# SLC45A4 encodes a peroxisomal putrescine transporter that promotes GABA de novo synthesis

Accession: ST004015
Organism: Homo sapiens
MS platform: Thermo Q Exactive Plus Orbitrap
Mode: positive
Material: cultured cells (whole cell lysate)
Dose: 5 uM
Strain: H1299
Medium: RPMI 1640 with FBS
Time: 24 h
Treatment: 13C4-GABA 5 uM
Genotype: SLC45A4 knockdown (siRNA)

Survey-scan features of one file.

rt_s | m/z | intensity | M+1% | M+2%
421 | 142.134 | 3.3e4 | - | -
422 | 218.033 | 1.8e5 | - | -
422 | 208.990 | 1.3e5 | - | -
422 | 127.123 | 3.9e4 | - | -
422 | 473.090 | 3.5e4 | - | -
422 | 206.077 | 2.5e5 | - | -
422 | 234.613 | 8.8e4 | - | -
422 | 404.993 | 4.4e4 | - | -
422 | 242.052 | 1.4e5 | - | -
422 | 339.017 | 5.8e4 | - | -
422 | 407.064 | 5.4e4 | - | -
422 | 125.107 | 3.2e4 | - | -
423 | 196.619 | 2.7e5 | 19 | -
423 | 175.001 | 1.7e5 | - | -
423 | 297.991 | 1.5e5 | - | -
423 | 260.044 | 1.4e5 | - | -
423 | 186.043 | 1.2e5 | - | -
423 | 143.995 | 1.1e5 | - | -
423 | 373.016 | 1.1e5 | - | -
423 | 87.092 | 8.7e4 | - | -
423 | 73.085 | 8.0e4 | - | -
423 | 219.017 | 6.3e4 | - | -
423 | 177.007 | 6.2e4 | - | -
423 | 282.013 | 5.4e4 | - | -
423 | 379.993 | 4.5e4 | - | -
423 | 163.641 | 4.4e4 | - | -
423 | 185.049 | 4.0e4 | - | -
423 | 489.067 | 3.8e4 | - | -
423 | 106.087 | 2.0e5 | - | -
423 | 206.992 | 1.6e5 | - | -
423 | 338.967 | 1.4e5 | - | -
423 | 554.905 | 1.3e5 | 22 | -
423 | 202.056 | 1.1e5 | - | -
423 | 204.016 | 7.8e4 | - | -
423 | 323.040 | 5.9e4 | - | -
423 | 322.990 | 5.9e4 | - | -
423 | 125.025 | 5.4e4 | - | -
423 | 139.018 | 5.3e4 | - | -
423 | 281.029 | 5.1e4 | - | -
423 | 537.878 | 4.6e4 | - | -
